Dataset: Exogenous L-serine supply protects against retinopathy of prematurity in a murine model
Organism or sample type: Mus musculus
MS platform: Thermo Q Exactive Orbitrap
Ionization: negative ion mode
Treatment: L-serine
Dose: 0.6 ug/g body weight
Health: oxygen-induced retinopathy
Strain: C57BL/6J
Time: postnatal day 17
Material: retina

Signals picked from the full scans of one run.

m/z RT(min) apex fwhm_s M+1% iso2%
96.0190 4.40 1.6e4 94 - -
279.1100 4.40 1.2e4 23 - -
108.0440 4.42 1.7e4 30 - -
78.3869 4.42 1.4e4 13 - -
106.0593 4.46 1.1e5 55 - -
107.0548 4.46 3.8e4 55 - -
162.0293 4.46 2.1e4 75 - -
83.0375 4.46 1.6e4 39 - -
162.0405 4.46 1.6e4 39 - -
203.0672 4.46 1.5e4 20 - -
79.9561 4.46 1.5e4 15 - -
83.0431 4.46 1.3e4 6 - -
281.1144 4.46 1.2e4 19 - -
205.1079 4.48 1.4e4 77 - -
111.0379 4.48 1.2e4 26 - -
133.9902 4.50 6.1e4 23 - -
101.0595 4.50 5.6e4 40 - -
119.9746 4.50 5.2e4 33 - -
121.0280 4.50 4.9e4 5 - -
116.9271 4.52 6.0e4 83 - -
85.9983 4.52 3.2e4 126 - -
85.0030 4.52 1.4e4 56 - -
307.9163 4.54 2.4e4 42 - -
128.0337 4.54 1.2e4 13 - -
135.0297 4.56 6.0e4 34 - -
146.0456 4.58 3.1e4 106 - -
259.0936 4.61 1.2e4 31 - -
245.1143 4.63 1.3e4 65 - -
241.0816 4.65 1.0e5 21 - -
152.9847 4.65 2.6e4 20 - -
279.2317 4.65 1.7e4 68 - -
190.0528 4.67 6.2e4 37 - -
285.2698 4.67 2.2e4 24 - -
230.0670 4.67 1.9e4 26 - -
84.7176 4.67 1.7e4 22 - -
462.3139 4.67 1.3e4 33 - -
228.0990 4.67 1.3e4 60 - -
203.8674 4.69 2.8e4 44 - -
205.8657 4.69 2.7e4 47 - -
188.0928 4.71 3.8e4 15 - -
121.0632 4.71 1.2e4 14 - -
109.0598 4.71 1.2e4 41 - -
82.9664 4.73 2.3e4 13 - -
130.9297 4.73 1.5e4 51 - -
325.0433 4.77 2.2e4 11 - -
256.9182 4.79 2.0e4 10 - -
190.0800 4.79 1.7e4 25 - -
111.0378 4.79 1.4e4 25 - -
242.0851 4.79 1.3e4 19 - -
109.0504 4.81 2.1e4 9 - -
78.3862 4.81 1.8e4 59 - -
185.0565 4.81 1.6e4 68 - -
121.0280 4.83 7.9e4 5 - -
195.9674 4.83 4.4e4 50 - -
93.0194 4.83 1.2e4 48 - -
117.0543 4.85 1.0e5 27 - -
189.0403 4.85 1.5e4 65 - -
257.0780 4.85 1.2e4 10 - -
127.8958 4.85 1.2e4 26 - -
126.0294 4.87 2.6e4 124 - -
197.9655 4.87 2.1e4 51 - -
144.0425 4.87 2.1e4 72 - -
256.0939 4.87 1.4e4 82 - -
145.0585 4.89 1.6e4 57 - -
191.0753 4.89 1.2e4 52 - -
153.0289 4.89 1.2e4 59 - -
188.0926 4.91 3.3e4 15 - -
917.9765 4.91 1.5e4 40 - -
134.0462 4.93 1.9e4 18 - -
267.2316 4.93 1.3e4 37 - -
176.0371 4.96 7.2e4 26 - -
107.9327 4.96 2.9e4 45 - -
136.9899 4.96 2.0e4 18 - -
341.1944 4.96 1.9e4 99 - -
212.8332 4.96 1.7e4 37 - -
74.0235 4.96 1.5e4 40 - -
177.0211 4.98 1.8e4 23 - -
189.0025 4.98 1.7e4 23 - -
125.8988 5.00 2.3e4 40 - -
126.0545 5.00 1.6e4 22 - -
117.0192 5.02 6.3e4 9 - -
106.0600 5.02 5.7e4 9 - -
151.0497 5.02 3.4e4 23 - -
83.0099 5.02 1.5e4 44 - -
256.1192 5.02 1.3e4 13 - -
259.0936 5.02 1.3e4 29 - -
135.0297 5.04 4.9e4 10 - -
217.1079 5.04 1.3e4 102 - -
233.1019 5.06 1.4e4 15 - -
125.8975 5.08 1.7e4 54 - -
73.0282 5.08 1.6e4 39 - -
112.9701 5.08 1.4e4 10 - -
207.0107 5.08 1.3e4 22 - -
196.9928 5.10 5.9e4 36 - -
135.0297 5.10 4.8e4 37 - -
138.0545 5.10 3.7e4 25 - -
115.0750 5.10 3.6e4 34 - -
128.0160 5.10 2.1e4 25 - -
174.9532 5.10 2.1e4 30 - -
88.4908 5.10 1.3e4 57 - -
235.0724 5.10 1.3e4 22 - -
161.9673 5.12 4.8e4 17 - -
232.9233 5.12 4.1e4 26 - -
180.0320 5.12 2.8e4 21 - -
267.2316 5.12 1.4e4 10 - -
89.0231 5.15 2.0e4 34 - -
318.7360 5.15 2.0e4 8 - -
71.0125 5.15 1.4e4 29 - -
194.9722 5.15 1.3e4 55 - -
217.8344 5.17 9.6e4 12 - -
316.7377 5.17 5.0e4 8 - -
213.9624 5.17 2.8e4 25 - -
194.9043 5.17 2.8e4 26 - -
206.8359 5.17 2.1e4 9 - -
158.0265 5.17 1.8e4 21 - -
265.1467 5.17 1.4e4 93 - -
106.0201 5.19 8.9e4 16 - -
165.9775 5.19 4.4e4 16 - -
204.0651 5.19 3.9e4 18 - -
107.0151 5.19 3.4e4 12 - -
224.8020 5.19 3.1e4 10 - -
173.9559 5.19 2.9e4 32 - -
210.0427 5.19 2.4e4 14 - -
94.9627 5.19 2.1e4 24 - -
226.7999 5.19 2.0e4 10 - -
94.9963 5.19 1.8e4 16 - -
917.4749 5.19 1.8e4 84 - -
485.1322 5.19 1.3e4 22 - -
94.9623 5.21 2.3e4 52 - -
155.9453 5.21 2.0e4 16 - -
336.8971 5.21 1.4e4 54 - -
209.1029 5.21 1.4e4 20 - -
117.0192 5.23 6.5e4 27 - -
188.0927 5.23 3.9e4 73 - -
107.0146 5.23 3.9e4 54 - -
119.0348 5.23 3.3e4 41 - -
176.0926 5.23 2.3e4 136 - -
269.1144 5.23 2.2e4 22 - -
99.0074 5.23 1.9e4 29 - -
85.0394 5.23 1.3e4 93 - -
239.0673 5.23 1.3e4 46 - -
126.0658 5.23 1.3e4 44 - -
401.0763 5.23 1.3e4 19 - -
203.0753 5.23 1.2e4 85 - -
143.0810 5.23 1.2e4 14 - -
217.0909 5.23 1.2e4 25 - -
154.9409 5.26 4.2e4 49 - -
107.0553 5.26 3.2e4 17 - -
194.9383 5.26 2.3e4 28 - -
163.0167 5.26 2.1e4 12 - -
136.0058 5.26 2.1e4 12 - -
282.1096 5.26 2.0e4 83 - -
139.0055 5.26 1.8e4 22 - -
174.0851 5.26 1.6e4 52 - -
121.0028 5.26 1.5e4 23 - -
82.0478 5.26 1.4e4 14 - -
156.9426 5.26 1.4e4 13 - -
214.8313 5.26 1.4e4 40 - -
292.8903 5.26 1.3e4 27 - -
103.0288 5.26 1.3e4 14 - -
281.1144 5.26 1.2e4 32 - -
296.1252 5.26 1.2e4 37 - -
156.9391 5.28 1.6e4 13 - -
199.0973 5.28 1.2e4 20 - -
105.9346 5.30 5.3e4 49 - -
232.1176 5.30 3.7e4 13 - -
194.8671 5.30 3.7e4 43 - -
196.8653 5.30 3.0e4 43 - -
96.0441 5.30 1.9e4 27 - -
72.9918 5.30 1.8e4 46 - -
107.0600 5.30 1.3e4 104 - -
206.1032 5.30 1.2e4 11 - -
271.1299 5.30 1.2e4 19 - -
120.0187 5.39 5.2e4 12 - -
265.8868 5.39 3.0e4 8 - -
267.8849 5.39 1.9e4 9 - -
120.9922 5.39 1.8e4 10 - -
222.0618 5.44 2.1e4 16 - -
163.0973 5.44 1.3e4 33 - -
227.0659 5.46 5.0e4 21 - -
150.9195 5.46 2.7e4 20 - -
255.0875 5.46 1.7e4 22 - -
236.0774 5.46 1.3e4 11 - -
256.0674 5.46 1.3e4 13 - -
279.0834 5.46 1.2e4 17 - -
85.0031 5.46 1.2e4 7 - -
209.9476 5.48 4.1e4 9 - -
161.9121 5.48 2.3e4 9 - -
152.9176 5.48 1.9e4 12 - -
162.9383 5.50 1.2e4 11 - -
290.0617 5.53 5.0e4 17 - -
119.9700 5.53 3.2e4 11 - -
210.9241 5.53 2.4e4 19 - -
225.9252 5.53 1.3e4 11 - -
240.0724 5.53 1.2e4 13 - -
120.9926 5.55 4.4e4 13 - -
103.9966 5.55 1.5e4 15 - -
99.0009 5.57 8.3e4 13 - -
208.9259 5.57 7.0e4 24 - -
117.0192 5.57 5.9e4 8 - -
169.0537 5.57 3.4e4 12 - -
208.0614 5.57 1.3e4 53 - -
106.0595 5.59 9.1e4 15 - -
84.7166 5.59 1.5e4 16 - -
134.0455 5.61 1.9e4 20 - -
176.9537 5.64 5.8e4 18 - -
162.9803 5.64 4.0e4 20 - -
235.9522 5.64 3.6e4 29 - -
135.9695 5.64 2.4e4 18 - -
252.0866 5.64 2.2e4 17 - -
313.9295 5.64 1.5e4 24 - -
87.0439 5.66 5.3e4 21 - -
146.9067 5.66 2.4e4 21 - -
790.5365 5.66 1.2e4 14 - -
167.9779 5.68 2.3e4 13 - -
188.0644 5.68 1.3e4 55 - -
82.9597 5.68 1.2e4 27 - -
106.0595 5.70 8.9e4 10 - -
96.9588 5.70 2.3e4 21 - -
121.0279 5.72 1.4e4 13 - -
178.9520 5.74 3.0e4 18 - -
116.9271 5.77 4.1e4 40 - -
274.0104 5.77 1.5e4 20 - -
173.9559 5.81 1.4e4 27 - -
265.8867 5.83 4.0e4 20 - -
362.9978 5.83 3.4e4 15 - -
267.8850 5.83 3.3e4 24 - -
232.9232 5.83 2.0e4 15 - -
211.0143 5.83 1.8e4 14 - -
249.0061 5.83 1.3e4 10 - -
106.0590 5.85 9.0e4 12 - -
194.9383 5.85 1.9e4 17 - -
117.0192 5.87 5.5e4 17 - -
124.0059 5.87 5.2e4 41 - -
221.9188 5.87 1.7e4 19 - -
156.9390 5.87 1.6e4 18 - -
116.9581 5.87 1.4e4 32 - -
145.0585 5.87 1.4e4 35 - -
254.1034 5.87 1.4e4 143 - -
149.0011 5.87 1.2e4 30 - -
136.0180 5.89 2.9e4 21 - -
197.9657 5.89 2.0e4 79 - -
104.0420 5.92 1.9e4 19 - -
121.0277 5.92 1.7e4 6 - -
163.0386 5.92 1.7e4 18 - -
235.0722 5.92 1.3e4 10 - -
129.0543 5.94 1.3e4 15 - -
143.0447 5.96 3.8e4 21 - -
78.3852 5.96 2.2e4 9 - -
167.0559 5.96 2.0e4 36 - -
99.0550 5.96 1.5e4 31 - -
115.5792 5.96 1.2e4 74 - -
217.8345 5.96 1.2e4 17 - -
117.0192 5.98 6.2e4 20 - -
115.0386 5.98 4.8e4 23 - -
399.1078 5.98 4.4e4 18 - -
135.0297 5.98 4.0e4 6 - -
224.0220 5.98 3.2e4 18 - -
592.2799 5.98 2.2e4 18 - -
237.0537 5.98 1.8e4 10 - -
190.0165 5.98 1.7e4 18 - -
192.0763 5.98 1.6e4 24 - -
156.0300 5.98 1.3e4 10 - -
238.0377 6.00 4.1e4 18 - -
448.1460 6.00 3.8e4 15 30 -
69.0081 6.00 3.7e4 18 - -
404.0322 6.00 3.4e4 23 - -
578.2637 6.00 2.4e4 20 - -
448.0389 6.00 2.0e4 25 - -
606.2950 6.00 1.7e4 19 - -
304.0619 6.00 1.6e4 13 - -
126.0546 6.00 1.5e4 21 - -
127.8958 6.00 1.4e4 54 - -
69.9185 6.00 1.3e4 75 - -
332.0599 6.00 1.3e4 16 - -
302.0649 6.02 4.0e4 19 - -
540.1741 6.02 3.4e4 15 - -
84.7170 6.02 1.7e4 15 - -
132.0299 6.02 1.7e4 17 - -
156.0278 6.02 1.7e4 24 - -
120.0189 6.04 5.5e4 161 - -
304.0441 6.04 3.4e4 21 - -
202.1070 6.04 2.6e4 23 - -
312.0936 6.04 1.7e4 17 - -
203.0671 6.04 1.7e4 27 - -
78.3871 6.04 1.6e4 14 - -
245.1143 6.04 1.6e4 52 - -
684.3076 6.04 1.5e4 8 - -
265.1467 6.04 1.5e4 61 - -
100.6828 6.04 1.4e4 93 - -
259.0937 6.04 1.3e4 27 - -
157.3168 6.04 1.2e4 19 - -
83.0100 6.04 1.2e4 74 - -
267.0916 6.06 4.8e4 15 - -
223.0747 6.06 3.6e4 17 - -
555.1669 6.06 2.9e4 18 - -
121.0279 6.06 1.7e4 8 - -
82.9528 6.06 1.4e4 33 - -
115.9381 6.06 1.2e4 19 - -
160.0614 6.08 4.7e4 11 - -
207.0873 6.08 2.3e4 31 - -
246.0983 6.08 1.7e4 104 - -
186.0658 6.08 1.7e4 44 - -
217.0910 6.08 1.7e4 26 - -
175.0974 6.08 1.6e4 79 - -
906.1309 6.08 1.3e4 33 - -
235.0723 6.08 1.2e4 42 - -
241.1195 6.08 1.2e4 6 - -
106.0195 6.11 9.1e4 8 - -
135.0298 6.11 5.1e4 28 - -
133.0393 6.11 4.1e4 15 - -
165.9774 6.11 2.9e4 20 - -
137.0705 6.11 2.3e4 30 - -
141.0191 6.11 2.2e4 15 - -
197.0263 6.11 1.5e4 20 - -
78.3852 6.11 1.5e4 15 - -
217.1071 6.11 1.5e4 19 - -
135.0188 6.11 1.4e4 13 - -
185.0567 6.11 1.3e4 10 - -
629.2563 6.11 1.3e4 27 - -
68.0129 6.13 9.2e4 26 - -
107.0152 6.13 3.6e4 50 - -
79.9556 6.13 2.1e4 23 - -
88.4903 6.13 2.0e4 14 - -
289.0737 6.13 2.0e4 19 - -
96.9835 6.13 1.9e4 56 - -
221.9215 6.13 1.7e4 37 - -
150.9963 6.13 1.6e4 19 - -
350.0704 6.13 1.5e4 10 - -
136.0524 6.13 1.5e4 18 - -
228.0989 6.13 1.4e4 31 - -
462.3110 6.13 1.3e4 18 - -
69.9183 6.13 1.2e4 33 - -
69.8923 6.13 1.2e4 29 - -
173.0077 6.15 5.0e4 16 - -
168.0207 6.15 3.0e4 15 - -
78.3861 6.15 2.4e4 28 - -
326.0549 6.15 2.1e4 26 - -
250.0833 6.15 2.1e4 14 - -
84.7162 6.15 2.0e4 19 - -
134.1299 6.15 1.8e4 12 - -
185.0692 6.15 1.8e4 25 - -
100.6818 6.15 1.7e4 28 - -
133.9611 6.15 1.5e4 14 - -
115.5795 6.15 1.5e4 24 - -
276.0990 6.15 1.3e4 9 - -
78.3552 6.15 1.3e4 35 - -
167.0159 6.17 2.0e4 17 - -
208.0614 6.17 1.5e4 43 - -
195.9769 6.17 1.5e4 17 - -
205.1080 6.17 1.2e4 71 - -
101.0595 6.19 9.9e4 24 - -
79.9561 6.19 2.4e4 20 - -
106.9794 6.19 2.3e4 19 - -
106.0594 6.21 8.8e4 27 - -
107.0548 6.21 3.6e4 58 - -
166.0550 6.21 2.9e4 16 - -
93.0275 6.21 1.6e4 104 - -
196.0766 6.21 1.6e4 14 - -
103.0288 6.21 1.3e4 9 - -
249.0062 6.25 2.9e4 11 - -
226.0913 6.25 1.4e4 22 - -
165.0403 6.25 1.3e4 38 - -
312.9979 6.27 1.5e4 21 - -
121.0274 6.27 1.3e4 14 - -
166.0560 6.31 1.5e4 8 - -
281.0978 6.35 5.0e4 17 - -
94.9963 6.35 1.7e4 19 - -
106.0200 6.38 8.1e4 17 - -
117.0192 6.38 6.2e4 21 - -
218.0443 6.38 2.6e4 7 - -
249.0881 6.38 1.7e4 40 - -
256.0939 6.38 1.5e4 26 - -
124.0582 6.38 1.5e4 29 - -
88.0391 6.40 5.7e4 24 - -
121.0279 6.40 1.4e4 16 - -
186.0406 6.40 1.3e4 51 - -
185.0566 6.40 1.2e4 9 - -
99.0550 6.40 1.2e4 40 - -
106.0597 6.42 6.9e4 13 - -
210.0428 6.42 2.9e4 21 - -
437.2125 6.44 1.0e5 13 21 -
392.0674 6.44 6.0e4 13 - -
240.0840 6.44 3.9e4 15 - -
232.9233 6.44 2.3e4 17 - -
173.9559 6.44 2.2e4 24 - -
322.0758 6.44 1.9e4 18 - -
180.0400 6.44 1.7e4 23 - -
485.1987 6.44 1.7e4 14 - -
100.9843 6.44 1.4e4 41 - -
400.0528 6.44 1.4e4 9 - -
146.0807 6.46 7.6e4 22 - -
180.0320 6.46 5.1e4 28 - -
174.9532 6.46 1.3e4 28 - -
136.0059 6.48 4.8e4 21 - -
218.0426 6.48 2.9e4 18 - -
219.0992 6.48 2.1e4 22 - -
131.0698 6.48 1.2e4 12 - -
155.9454 6.48 1.2e4 19 - -
310.0344 6.52 1.4e4 8 - -
